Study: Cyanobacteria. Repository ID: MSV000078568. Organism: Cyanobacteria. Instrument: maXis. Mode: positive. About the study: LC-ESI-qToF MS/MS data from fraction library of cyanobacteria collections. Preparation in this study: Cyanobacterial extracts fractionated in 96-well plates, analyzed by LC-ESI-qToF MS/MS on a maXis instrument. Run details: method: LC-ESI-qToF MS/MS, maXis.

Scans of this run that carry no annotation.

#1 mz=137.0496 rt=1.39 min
msms = {46.9091: 5, 89.9792: 8, 90.9841: 6, 97.9933: 33, 99.9862: 6, 100.0022: 8, 105.0694: 7, 105.9770: 8, 106.9992: 78, 107.0798: 5, 107.9901: 5, 109.0087: 10, 115.9370: 7, 116.0041: 100, 117.0034: 18, 118.9235: 7, 119.9979: 8, 121.0377: 6, 123.9868: 9, 125.0081: 22, 125.9688: 6, 126.0425: 9, 133.9822: 9, 134.9196: 6, 134.9358: 6, 134.9793: 15}

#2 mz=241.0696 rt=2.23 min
msms = {101.9576: 5, 109.1010: 7, 127.9959: 7, 130.9962: 6, 134.9660: 6, 149.1126: 5, 151.0287: 5, 162.0107: 5, 162.8526: 6, 162.9060: 5, 162.9727: 100, 163.9770: 6, 164.1044: 6, 164.9731: 7, 179.9743: 7, 180.9822: 35, 181.0812: 5, 181.9820: 6, 192.9964: 7, 193.0824: 5, 194.9783: 6, 197.9487: 5, 198.0168: 8, 198.9944: 15, 209.0352: 7, 209.0698: 6, 215.0885: 5, 217.8698: 6}

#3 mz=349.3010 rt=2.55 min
msms = {163.0284: 91, 165.9351: 89, 174.9858: 71, 198.9107: 91, 214.9169: 62, 216.9784: 100, 235.1077: 71, 261.1817: 75, 264.9222: 71, 269.0645: 64, 271.9544: 75, 273.9504: 75, 280.8567: 88, 280.8900: 62, 318.1728: 75, 319.0856: 64, 331.1696: 80, 347.1686: 75, 347.3205: 79}

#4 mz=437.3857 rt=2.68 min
msms = {128.1556: 96, 207.2177: 71, 223.9828: 73, 233.0304: 69, 241.1028: 71, 243.1252: 96, 265.0409: 85, 279.0442: 87, 292.9685: 100, 298.0242: 91, 302.2921: 76, 310.9647: 67, 326.9089: 98, 338.0073: 67, 342.9347: 87, 349.1310: 73, 353.0647: 75, 359.4458: 82, 359.8949: 73, 360.2112: 80, 360.9188: 75, 361.1530: 94, 362.1521: 94, 363.1293: 71, 368.0912: 80, 394.9641: 75, 404.1562: 85, 435.0105: 75}

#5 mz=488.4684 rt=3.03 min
msms = {89.9669: 25, 127.0761: 32, 133.0624: 28, 173.9986: 26, 176.8846: 28, 190.0984: 25, 192.8878: 26, 211.1077: 35, 221.1262: 31, 247.1338: 29, 250.1396: 31, 251.1210: 77, 252.1246: 29, 253.1225: 30, 261.0798: 28, 277.0390: 32, 281.1111: 30, 338.2767: 36, 386.1917: 31, 386.6624: 27, 407.1483: 29, 409.9719: 27, 413.1137: 31, 413.2647: 100, 414.2562: 42, 449.3100: 33, 470.2872: 26, 486.2437: 34}

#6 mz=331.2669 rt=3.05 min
msms = {113.0597: 23, 135.0507: 38, 140.1106: 23, 147.0824: 22, 165.0709: 28, 171.0302: 22, 205.0911: 23, 206.0354: 25, 225.1627: 21, 235.8874: 22, 239.1104: 23, 247.0930: 38, 250.1143: 20, 251.0625: 20, 251.1188: 100, 263.1318: 22, 266.0676: 25, 267.1173: 22, 268.9642: 21, 269.1176: 22, 273.1084: 85, 274.1075: 21, 284.1351: 21, 289.1346: 28, 291.1140: 25, 293.0933: 22, 293.1784: 21, 295.2058: 32}

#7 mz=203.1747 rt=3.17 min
msms = {105.9925: 40, 111.0396: 44, 116.9690: 37, 122.0580: 32, 123.0769: 31, 127.0311: 33, 130.0065: 35, 132.0130: 31, 135.0529: 41, 136.0398: 42, 137.0629: 38, 145.1015: 70, 152.0343: 44, 158.0708: 43, 159.9418: 32, 161.0655: 45, 162.9733: 100, 164.8765: 49, 166.9604: 32, 178.1172: 32, 180.9876: 34, 182.0854: 35, 185.1271: 41, 186.9480: 37, 187.0323: 32, 198.0201: 46, 198.9888: 38, 199.7769: 42}

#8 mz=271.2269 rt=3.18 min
msms = {109.1043: 7, 147.0726: 7, 150.9836: 8, 158.9794: 10, 159.0271: 6, 161.0889: 6, 162.0931: 8, 178.1198: 6, 184.1858: 8, 185.0754: 7, 187.0380: 100, 188.0402: 17, 190.0515: 7, 195.0992: 7, 198.0761: 7, 201.0163: 6, 223.1277: 8, 232.1036: 7, 233.1082: 7, 267.0875: 7, 269.1414: 8, 269.2055: 6}

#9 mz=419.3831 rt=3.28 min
msms = {105.0749: 5, 107.0834: 5, 107.9686: 5, 109.0652: 6, 113.0388: 5, 115.0533: 5, 133.1000: 6, 149.0950: 6, 159.0777: 9, 159.1144: 5, 178.0670: 5, 183.1216: 6, 215.1576: 5, 233.1149: 9, 238.1395: 6, 251.9277: 5, 259.1514: 5, 341.2078: 6, 349.1919: 5, 358.2198: 8, 359.2186: 5, 363.6637: 6, 372.2351: 38, 373.2389: 5, 390.2451: 100, 401.1924: 6, 404.2618: 13, 417.2209: 8}

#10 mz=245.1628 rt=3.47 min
msms = {99.0881: 18, 121.0625: 17, 125.0630: 18, 134.9813: 19, 154.9757: 20, 156.9513: 18, 157.0934: 18, 167.0685: 17, 168.0602: 18, 168.9892: 29, 169.0574: 19, 175.0711: 23, 179.1386: 17, 187.1087: 19, 190.0682: 19, 191.1022: 30, 196.0706: 19, 197.9559: 17, 200.0894: 19, 201.1255: 21, 203.1039: 100, 204.1069: 28, 204.2001: 18, 211.0932: 18, 235.1087: 23, 237.0747: 26, 243.1041: 18, 243.1344: 51}

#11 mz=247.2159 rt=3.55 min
msms = {65.0154: 14, 137.0575: 14, 151.0735: 37, 160.0881: 12, 162.9691: 18, 163.0745: 16, 164.0792: 11, 165.0900: 17, 166.9674: 11, 167.0018: 11, 171.0817: 11, 171.1207: 12, 176.9827: 11, 191.1054: 38, 192.1091: 14, 193.1217: 100, 194.1264: 18, 201.8470: 12, 205.1219: 41, 207.1380: 64, 208.1399: 23, 215.0713: 12, 217.1028: 12, 218.1214: 14, 227.1109: 11, 233.9388: 13, 240.0932: 12, 245.0770: 33}

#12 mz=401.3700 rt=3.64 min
msms = {93.0680: 55, 137.1239: 55, 160.1034: 56, 173.0972: 51, 190.9612: 52, 194.1199: 53, 211.1052: 49, 242.8920: 59, 244.0159: 52, 246.2310: 62, 247.1749: 51, 251.1545: 60, 255.1755: 53, 262.9226: 52, 271.2082: 48, 285.0220: 54, 289.1792: 52, 304.9023: 60, 315.0619: 49, 330.0096: 52, 331.9319: 51, 337.2022: 56, 340.9396: 52, 359.1999: 51, 360.9330: 51, 365.9709: 71, 386.1703: 54, 399.2087: 100}

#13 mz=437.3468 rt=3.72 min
msms = {109.0649: 28, 132.0543: 35, 143.0799: 26, 163.0777: 27, 164.0397: 26, 181.0908: 35, 193.0785: 26, 217.0850: 26, 236.1656: 29, 240.1454: 30, 244.1024: 33, 257.1782: 27, 261.1408: 26, 266.9772: 30, 281.9925: 26, 291.1242: 26, 306.9341: 30, 309.1343: 28, 311.1529: 30, 325.2366: 28, 349.1570: 43, 372.2331: 39, 403.3228: 30, 408.2188: 27, 423.1544: 27, 424.1783: 30, 435.2262: 38, 435.2641: 100}

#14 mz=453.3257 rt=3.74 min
msms = {109.0214: 63, 128.0605: 61, 169.0860: 83, 223.0983: 60, 233.9995: 60, 251.1289: 61, 260.1001: 59, 264.1062: 59, 267.0782: 55, 271.0832: 58, 273.1874: 65, 303.1080: 60, 310.1837: 58, 315.9450: 59, 322.8690: 57, 366.2253: 59, 369.9820: 60, 372.9094: 72, 375.0785: 58, 382.0280: 61, 385.1692: 57, 402.6638: 67, 403.2031: 66, 411.7264: 60, 421.2574: 57, 435.2994: 61, 450.2554: 55, 451.2354: 100}

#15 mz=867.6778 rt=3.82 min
msms = {204.1090: 8, 222.2162: 5, 242.9285: 5, 243.1332: 7, 257.0855: 7, 288.1979: 6, 288.9213: 6, 315.1564: 5, 437.1898: 14, 439.1977: 5, 445.8492: 5, 446.0803: 6, 449.2017: 5, 453.1649: 100, 454.1677: 34, 454.2751: 5, 455.1640: 20, 456.1771: 5, 457.1664: 9, 492.8807: 5, 573.1794: 6, 600.7338: 6, 676.0151: 5, 729.0594: 5, 758.7015: 5, 770.7028: 7}

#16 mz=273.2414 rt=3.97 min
msms = {96.0762: 33, 135.0776: 100, 137.1321: 27, 138.0891: 38, 158.9610: 27, 169.0124: 29, 180.9825: 29, 182.0898: 38, 183.0012: 29, 185.9824: 33, 189.0451: 34, 193.0745: 29, 196.1252: 36, 197.0738: 29, 198.0751: 27, 200.0769: 32, 203.0035: 37, 206.1370: 42, 210.1100: 42, 215.1405: 27, 225.1046: 29, 227.1093: 38, 233.1069: 39, 244.0947: 27, 251.8972: 31, 262.1080: 28, 271.0978: 32, 271.1272: 84}

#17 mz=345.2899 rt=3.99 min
msms = {123.1137: 59, 137.0597: 71, 143.0979: 61, 147.1297: 59, 155.0637: 56, 156.1261: 62, 169.9656: 55, 177.0536: 54, 177.1348: 54, 178.0948: 59, 181.0787: 62, 190.9237: 54, 196.0887: 60, 208.0612: 54, 215.1440: 69, 219.0905: 71, 240.9872: 68, 241.2514: 54, 243.0603: 61, 255.1031: 60, 264.9860: 55, 265.1350: 90, 265.9521: 56, 271.1310: 88, 310.2492: 82, 310.2772: 57, 321.1062: 55, 343.1815: 100}

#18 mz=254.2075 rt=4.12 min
msms = {110.0621: 5, 123.1162: 6, 125.0357: 5, 125.0913: 5, 134.9390: 5, 148.9944: 5, 154.0474: 7, 156.0643: 5, 161.0655: 5, 169.0515: 6, 172.0386: 100, 172.8316: 5, 173.0422: 6, 174.0321: 4, 174.0948: 5, 177.0240: 6, 181.1193: 5, 189.1658: 4, 190.0453: 5, 194.9818: 4, 195.0290: 5, 207.1700: 5, 210.9967: 5, 213.1461: 4, 217.1279: 6, 225.1467: 6, 230.1153: 4, 251.1055: 6}

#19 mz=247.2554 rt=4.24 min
msms = {97.0778: 21, 101.0265: 26, 105.0704: 21, 107.0850: 33, 133.0712: 22, 135.0526: 26, 141.0682: 23, 149.0959: 31, 151.0726: 52, 159.1147: 36, 159.9768: 23, 163.1485: 20, 165.0991: 24, 173.0926: 24, 177.0886: 52, 178.0916: 37, 179.1053: 38, 191.0999: 62, 193.1186: 25, 194.0746: 21, 197.8574: 21, 201.0978: 22, 202.1602: 20, 204.0061: 22, 205.1204: 54, 216.0975: 22, 219.1322: 34, 219.1738: 100}

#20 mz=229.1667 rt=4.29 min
msms = {49.0125: 20, 101.9849: 20, 106.0579: 19, 109.1001: 19, 117.9610: 19, 118.9442: 18, 130.1561: 17, 131.1569: 20, 139.0689: 19, 139.1118: 20, 143.0391: 19, 144.0356: 18, 151.0369: 100, 151.0666: 18, 152.9458: 29, 153.0369: 21, 160.9499: 20, 163.9476: 25, 165.0118: 17, 176.0938: 17, 183.1420: 20, 186.9526: 19, 196.0898: 25, 199.1320: 33, 199.8048: 18, 217.0904: 21, 222.1774: 18, 227.0053: 21}

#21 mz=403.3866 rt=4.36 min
msms = {151.1108: 17, 185.0809: 16, 186.1355: 18, 203.1011: 19, 224.8999: 18, 235.1788: 17, 258.1012: 19, 284.9104: 17, 291.1105: 16, 296.8525: 16, 308.1554: 27, 315.1518: 21, 317.9463: 17, 331.0760: 17, 333.1739: 24, 339.6577: 17, 350.2569: 18, 359.2178: 18, 360.9207: 15, 364.8364: 19, 372.2363: 23, 374.2409: 25, 374.6660: 20, 381.0793: 20, 385.2001: 21, 392.1871: 16, 397.0452: 16, 401.2263: 100}

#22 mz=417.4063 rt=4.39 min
msms = {121.0218: 29, 124.9898: 32, 133.0610: 38, 135.0555: 38, 147.0489: 29, 176.0865: 30, 219.0158: 28, 233.1149: 29, 245.1174: 30, 247.1250: 31, 264.0595: 29, 273.1449: 29, 275.2009: 35, 305.1558: 30, 309.0194: 34, 331.1491: 29, 331.2107: 33, 332.1529: 45, 332.3234: 39, 337.1947: 31, 339.8674: 29, 340.9651: 40, 341.4135: 37, 357.2437: 29, 367.1364: 31, 371.1870: 28, 376.8963: 28, 415.2161: 100}

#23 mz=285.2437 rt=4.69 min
msms = {116.1040: 95, 126.0871: 79, 129.8666: 70, 130.0367: 78, 131.0849: 67, 149.1343: 79, 150.0104: 70, 151.0725: 81, 157.1466: 71, 158.9051: 75, 158.9979: 76, 164.9669: 83, 167.0333: 79, 177.1608: 70, 199.9750: 79, 201.1050: 70, 206.1222: 71, 209.1817: 71, 210.0806: 81, 221.1005: 75, 224.0246: 73, 229.1194: 71, 237.1432: 89, 244.1440: 76, 245.1182: 78, 247.1317: 100, 268.1340: 75, 283.2182: 75}

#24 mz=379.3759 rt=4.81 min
msms = {73.0047: 54, 105.0690: 56, 111.0778: 42, 143.0661: 43, 144.1009: 47, 167.1051: 49, 169.0321: 39, 177.0943: 46, 219.8533: 52, 226.9466: 47, 239.9334: 44, 246.0627: 46, 253.1803: 41, 276.9306: 45, 278.0944: 53, 291.0301: 46, 297.1828: 56, 299.1614: 46, 299.9679: 46, 301.1847: 41, 302.1742: 39, 303.1145: 49, 315.2036: 59, 322.2552: 43, 329.1899: 44, 344.2843: 49, 346.2551: 40, 377.2266: 100}

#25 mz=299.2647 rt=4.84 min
msms = {107.0445: 58, 111.0779: 67, 129.0674: 71, 151.8878: 59, 152.1111: 59, 158.9751: 67, 163.0732: 74, 165.1278: 67, 167.0846: 86, 173.0241: 68, 189.1208: 61, 211.0650: 64, 218.9368: 77, 221.1121: 59, 223.0979: 71, 225.0769: 67, 225.1008: 58, 230.9904: 65, 240.9116: 68, 241.0444: 65, 246.9407: 93, 251.1328: 64, 255.1186: 62, 257.2429: 91, 258.2840: 62, 276.9406: 62, 284.0624: 68, 297.2072: 100}

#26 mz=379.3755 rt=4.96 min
msms = {133.0679: 28, 151.0771: 34, 155.0926: 32, 171.0951: 26, 179.1046: 34, 181.0833: 27, 233.2094: 29, 263.1234: 100, 265.1345: 30, 272.0677: 31, 277.1495: 28, 295.1487: 48, 299.1606: 40, 305.9145: 35, 310.8416: 28, 315.1894: 28, 317.2169: 32, 331.2148: 42, 332.1244: 40, 336.1802: 30, 337.1660: 39, 339.0805: 28, 343.9189: 29, 347.1777: 28, 359.0456: 27, 377.1976: 47, 377.2262: 76, 377.2706: 26}

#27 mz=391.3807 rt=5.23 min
msms = {111.1240: 65, 116.9072: 50, 133.0836: 64, 139.0791: 51, 198.1331: 100, 213.9571: 55, 250.0556: 65, 255.1092: 65, 271.9793: 56, 277.1742: 51, 279.1571: 61, 280.9787: 59, 281.1889: 57, 290.0737: 64, 291.0880: 63, 293.2409: 60, 306.0957: 55, 313.1967: 70, 324.8576: 51, 332.0267: 58, 332.1681: 51, 349.1841: 52, 359.3513: 56, 361.9209: 69, 373.2899: 68, 387.9443: 67, 389.1627: 55, 389.2153: 77}

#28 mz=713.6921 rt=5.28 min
msms = {170.0891: 42, 211.1340: 41, 226.9553: 100, 243.1277: 42, 277.1753: 41, 283.0801: 47, 301.1784: 41, 334.1615: 48, 357.1435: 41, 361.3072: 41, 370.8442: 43, 371.1201: 44, 375.2153: 40, 418.9740: 65, 422.8687: 41, 437.1537: 45, 442.8428: 47, 445.2832: 40, 467.2007: 42, 490.7814: 49, 496.9635: 46, 580.8334: 44, 591.2625: 47, 597.1414: 44, 603.2893: 46, 613.3006: 42, 618.5898: 57, 628.7870: 51}

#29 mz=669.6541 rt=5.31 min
msms = {134.9883: 55, 135.0518: 54, 179.0348: 62, 181.0453: 59, 226.9478: 100, 236.1320: 53, 244.1025: 53, 254.1176: 60, 261.1408: 59, 284.8635: 53, 315.1884: 51, 319.0651: 51, 329.1528: 52, 336.8764: 52, 341.2035: 53, 343.2170: 51, 349.1853: 55, 361.1704: 51, 373.1924: 54, 399.1377: 52, 422.8639: 62, 441.2021: 53, 483.8226: 54, 487.9809: 52, 496.4216: 55, 516.1481: 66, 524.5636: 59, 599.0967: 56}

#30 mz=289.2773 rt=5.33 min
msms = {105.0746: 46, 113.0575: 54, 123.1167: 48, 126.0998: 49, 134.0765: 54, 146.1138: 45, 158.9543: 46, 159.1149: 49, 190.1311: 51, 193.1241: 56, 207.1164: 52, 211.0380: 45, 214.0085: 51, 214.1308: 78, 220.9352: 91, 227.1975: 49, 232.9259: 49, 235.1238: 49, 236.0920: 49, 237.1756: 47, 240.9568: 51, 242.9160: 46, 245.8588: 51, 253.1317: 62, 260.1158: 48, 269.2349: 64, 287.1565: 90, 287.3101: 100}

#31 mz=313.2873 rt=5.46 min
msms = {50.0079: 86, 75.9180: 66, 101.0005: 70, 135.0594: 100, 159.0794: 91, 161.9914: 63, 165.0934: 86, 169.0957: 96, 173.1354: 73, 175.1073: 64, 205.1360: 63, 217.1194: 73, 232.9253: 71, 242.2336: 79, 249.9247: 84, 291.0552: 71, 294.9518: 91, 302.1721: 68, 303.1934: 88}

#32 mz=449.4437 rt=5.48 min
msms = {136.1138: 45, 156.0722: 58, 158.9565: 45, 176.8073: 46, 178.0902: 45, 200.8157: 48, 207.0987: 47, 219.1061: 58, 229.1568: 46, 243.9431: 100, 252.1191: 55, 259.0156: 54, 277.1076: 55, 305.1613: 50, 313.1859: 47, 322.8893: 82, 332.1332: 51, 342.1403: 47, 350.2559: 54, 366.1516: 50, 367.8747: 49, 369.0626: 54, 398.1749: 64, 405.9473: 46, 410.1518: 57, 419.1756: 59, 447.1967: 47, 447.2690: 92}

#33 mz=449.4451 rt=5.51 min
msms = {155.0098: 52, 174.0241: 43, 188.0646: 56, 199.1047: 59, 226.9492: 53, 228.2117: 57, 254.0753: 48, 277.9494: 48, 314.1741: 53, 317.0127: 44, 321.0538: 50, 321.1216: 47, 339.1909: 66, 339.8985: 45, 340.9412: 44, 353.2188: 51, 370.9034: 55, 384.2347: 50, 385.2300: 45, 389.4203: 48, 395.2061: 52, 400.9510: 60, 405.9069: 49, 408.9193: 47, 447.0754: 48, 447.2268: 100, 447.2617: 94, 447.3448: 57}

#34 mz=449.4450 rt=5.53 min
msms = {138.0683: 43, 163.1100: 34, 175.9666: 35, 185.9610: 37, 197.0155: 35, 233.1104: 40, 262.1374: 42, 274.1571: 32, 288.1765: 34, 303.2312: 37, 335.2114: 32, 341.2181: 60, 359.2502: 33, 368.4278: 32, 369.4138: 36, 373.2318: 54, 374.2293: 40, 382.0377: 36, 385.4094: 40, 396.9642: 33, 404.0166: 33, 411.1553: 37, 417.1526: 34, 421.2471: 34, 426.9349: 39, 427.9346: 31, 430.2526: 34, 447.2752: 100}

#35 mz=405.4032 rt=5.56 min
msms = {125.0624: 19, 133.0630: 21, 140.0535: 19, 149.0976: 23, 169.1265: 17, 171.0651: 19, 183.1254: 17, 193.0803: 18, 201.1256: 20, 223.1269: 20, 224.2042: 19, 269.9625: 19, 278.8589: 17, 279.1647: 18, 293.1396: 18, 317.1435: 18, 318.2072: 19, 323.1875: 18, 327.0822: 17, 328.1628: 17, 331.2194: 17, 339.2162: 21, 340.1441: 17, 343.2449: 19, 353.1998: 23, 371.2184: 18, 403.1282: 24, 403.2410: 100}

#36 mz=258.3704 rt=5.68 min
msms = {96.9933: 57, 97.9894: 56, 111.0791: 53, 117.0870: 58, 123.0783: 51, 123.1185: 54, 124.0365: 48, 133.0995: 58, 145.1239: 48, 146.9997: 60, 159.1194: 52, 170.0076: 52, 172.0334: 100, 178.9887: 62, 179.1218: 49, 183.1200: 61, 184.0097: 57, 190.9297: 62, 193.1302: 57, 195.1291: 60, 196.0921: 63, 214.9432: 53, 219.0957: 67, 221.1074: 51, 232.9312: 56, 245.1689: 53, 250.9069: 71, 256.2972: 51}

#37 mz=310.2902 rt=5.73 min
msms = {75.9961: 100, 105.0684: 81, 123.1231: 66, 138.8155: 85, 149.0215: 67, 163.0748: 84, 173.0518: 69, 183.1015: 79, 194.9433: 61, 197.0215: 70, 199.1499: 73, 206.9958: 70, 217.1578: 60, 231.1009: 67, 235.1374: 87, 240.0831: 63, 252.9035: 63, 263.2151: 82, 265.1784: 81, 270.2248: 60, 270.9023: 73, 272.1351: 82, 291.1982: 66, 294.7232: 67, 295.1060: 64, 300.9699: 66, 308.0884: 66, 308.2166: 70}

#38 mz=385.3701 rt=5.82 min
msms = {147.0822: 11, 169.0960: 8, 196.1651: 8, 207.0160: 11, 220.0057: 7, 228.7416: 8, 237.1417: 8, 257.0693: 9, 273.1423: 7, 289.1714: 8, 293.1780: 11, 299.1605: 7, 301.1739: 8, 303.1836: 9, 304.9115: 9, 310.1790: 100, 311.1791: 21, 322.2001: 8, 338.8765: 9, 383.1290: 8, 383.2205: 11, 383.2763: 7, 383.3195: 11}

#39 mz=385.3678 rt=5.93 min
msms = {100.0752: 18, 109.0610: 19, 119.0922: 18, 144.0598: 23, 153.0497: 19, 196.9356: 22, 233.1087: 17, 246.1247: 24, 250.8296: 17, 293.1789: 17, 307.9918: 19, 308.1490: 19, 310.1818: 21, 325.2107: 17, 327.1922: 16, 333.2344: 17, 339.1853: 28, 343.1364: 17, 346.1582: 20, 347.0584: 19, 347.2141: 28, 353.1422: 17, 353.9840: 19, 357.1697: 17, 364.1532: 21, 365.1982: 19, 383.2140: 100, 383.2641: 30}

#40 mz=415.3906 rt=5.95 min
msms = {156.9812: 35, 169.0497: 35, 169.1351: 45, 201.0871: 33, 209.0829: 35, 220.9309: 34, 227.0928: 33, 229.1214: 33, 250.9554: 31, 259.0325: 31, 273.1800: 31, 283.2035: 41, 287.9955: 35, 292.1505: 31, 294.1743: 38, 297.1305: 41, 314.1789: 34, 319.2180: 36, 324.2004: 35, 337.2454: 34, 345.1293: 34, 364.6694: 36, 367.2122: 34, 368.2233: 36, 385.2394: 38, 387.2613: 38, 413.2308: 100, 413.2684: 77}

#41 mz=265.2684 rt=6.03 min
msms = {86.1006: 37, 122.0573: 44, 124.9854: 36, 137.0214: 37, 144.9955: 46, 147.9891: 36, 152.9462: 41, 159.1179: 44, 167.9832: 53, 175.0820: 43, 184.0972: 42, 190.0548: 50, 191.0739: 45, 191.1124: 50, 201.1019: 50, 205.0773: 48, 207.0625: 38, 209.0976: 58, 226.0179: 45, 233.1575: 57, 244.8745: 40, 247.1623: 47, 248.1675: 37, 249.1371: 38, 254.8608: 48, 261.0802: 47, 263.1241: 100, 263.1616: 39}

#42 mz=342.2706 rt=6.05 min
msms = {176.0830: 58, 177.0840: 58, 191.1373: 63, 206.0902: 60, 212.1096: 90, 215.1431: 55, 221.0763: 55, 224.0419: 67, 225.1125: 71, 229.0947: 62, 233.0542: 68, 241.1121: 60, 244.0774: 100, 258.9882: 56, 262.0941: 58, 262.1295: 86, 263.1259: 56, 265.1762: 81, 268.0714: 55, 269.1901: 62, 307.1336: 71, 311.2167: 71, 313.2103: 55, 321.8942: 55, 325.2768: 70, 331.6963: 55, 339.1453: 58, 340.3520: 59}

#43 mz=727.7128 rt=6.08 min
msms = {256.0657: 83, 287.1451: 79, 293.2160: 100, 307.1887: 65, 310.1725: 63, 315.9130: 92, 328.1931: 56, 373.2423: 84, 373.9039: 71, 383.2227: 57, 405.2673: 65, 407.2045: 68, 413.2297: 81, 439.2231: 84, 440.2245: 71, 448.2560: 89, 449.2931: 75, 456.2242: 62, 480.9338: 75, 506.9802: 63, 519.2358: 59, 541.2979: 59, 554.2541: 89, 591.2808: 62, 600.3003: 92, 606.2483: 68, 630.9333: 59, 641.3474: 83}

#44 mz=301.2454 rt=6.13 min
msms = {109.0982: 71, 123.0803: 74, 124.8806: 58, 140.9173: 61, 171.0009: 71, 196.1904: 56, 198.1323: 56, 211.9874: 65, 216.9911: 61, 217.0498: 71, 220.9349: 89, 221.9050: 100, 223.0982: 65, 226.1222: 68, 237.0471: 81, 239.2521: 56, 243.8817: 56, 245.0765: 74, 246.0774: 56, 257.1877: 66, 257.9095: 84, 267.0064: 60, 271.1552: 71, 272.8255: 58, 279.1693: 90, 283.2034: 65}

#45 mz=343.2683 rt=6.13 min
msms = {56.9141: 34, 117.0660: 25, 123.0483: 30, 130.9772: 33, 135.0534: 30, 140.9150: 26, 167.0917: 31, 176.0783: 25, 189.0873: 30, 189.1174: 26, 203.1437: 27, 211.1105: 29, 220.1418: 23, 235.1972: 30, 254.0223: 34, 265.1790: 60, 272.8321: 26, 275.0024: 28, 280.1077: 23, 295.1477: 29, 296.8903: 23, 301.1398: 100, 302.1440: 45, 303.1467: 29, 323.1406: 32, 336.7886: 26}

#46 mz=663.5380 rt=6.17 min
msms = {133.0785: 10, 170.0421: 10, 247.2089: 10, 265.1597: 10, 301.2401: 11, 328.1464: 10, 329.8460: 12, 335.1366: 13, 343.1461: 100, 343.2540: 11, 344.1464: 24, 345.1398: 14, 348.2491: 11, 351.0993: 12, 352.0956: 14, 354.2046: 10, 384.2169: 17, 385.2292: 15, 386.2361: 13, 387.2490: 10, 390.2313: 12, 435.2081: 9, 450.8467: 9, 463.2300: 10, 496.2755: 9, 549.7848: 11, 629.4150: 9, 632.2688: 11}

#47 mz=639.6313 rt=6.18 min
msms = {158.9770: 35, 246.1304: 28, 257.1366: 28, 260.1095: 28, 289.1345: 30, 300.9256: 32, 303.1423: 36, 310.9386: 28, 327.2014: 34, 335.1231: 71, 336.1292: 41, 343.1472: 100, 343.9286: 29, 349.2372: 37, 357.2014: 31, 359.1800: 37, 359.2232: 41, 361.1939: 32, 363.1772: 42, 363.2249: 37, 375.2015: 28, 377.3128: 32, 455.7098: 28, 472.8726: 34, 532.2524: 28, 553.2985: 35, 595.1334: 28, 628.1670: 36}

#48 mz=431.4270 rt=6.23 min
msms = {144.9786: 70, 147.1333: 56, 160.0328: 87, 177.8707: 84, 187.0763: 81, 199.1422: 79, 211.9066: 60, 214.9153: 65, 233.1178: 73, 236.0650: 57, 247.0589: 64, 255.1325: 67, 259.1288: 59, 275.1778: 57, 301.1541: 78, 307.2100: 67, 318.2201: 79, 324.8281: 67, 329.1867: 60, 333.1981: 64, 342.9042: 68, 365.2552: 67, 401.2320: 65, 401.2639: 68, 427.1471: 62, 428.2377: 89, 429.2703: 100}

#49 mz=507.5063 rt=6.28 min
msms = {95.0476: 57, 171.0589: 64, 191.0238: 54, 191.1448: 76, 193.1003: 68, 213.9531: 50, 227.1434: 64, 238.0896: 56, 247.1396: 67, 251.9616: 53, 269.1532: 68, 276.9027: 51, 277.1239: 56, 280.1339: 65, 288.9164: 72, 337.0073: 50, 338.9901: 54, 345.0326: 50, 365.8210: 53, 369.2467: 67, 388.8756: 56, 421.2144: 100, 433.2087: 53, 448.8159: 58, 449.3092: 56, 487.0399: 64, 505.2649: 53, 505.9808: 57}

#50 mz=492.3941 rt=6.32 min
msms = {107.0854: 27, 109.0983: 27, 131.0822: 67, 213.1424: 27, 220.0801: 38, 221.0849: 27, 226.9581: 34, 227.1740: 32, 282.9025: 29, 288.9172: 38, 292.1542: 40, 345.2332: 27, 351.2264: 27, 354.2161: 29, 358.4381: 39, 368.2046: 29, 371.1927: 28, 380.2102: 28, 380.2540: 49, 408.9616: 29, 412.2155: 27, 418.9085: 30, 421.2740: 27, 449.8463: 33, 451.2010: 37, 451.9674: 30, 489.2810: 32, 490.2688: 100}

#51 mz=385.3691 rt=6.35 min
msms = {101.0949: 34, 143.0847: 42, 153.0865: 36, 161.0942: 34, 172.1244: 36, 191.1370: 32, 192.9376: 38, 234.0909: 43, 240.0685: 36, 249.1619: 35, 266.2042: 39, 289.7141: 38, 297.1360: 33, 299.2094: 34, 305.7363: 42, 307.0180: 33, 309.1859: 45, 310.9811: 38, 311.9504: 40, 315.2063: 34, 318.9338: 37, 324.9857: 33, 325.2168: 33, 343.1234: 37, 343.1804: 33, 343.2209: 35, 352.2525: 34, 383.2148: 100}
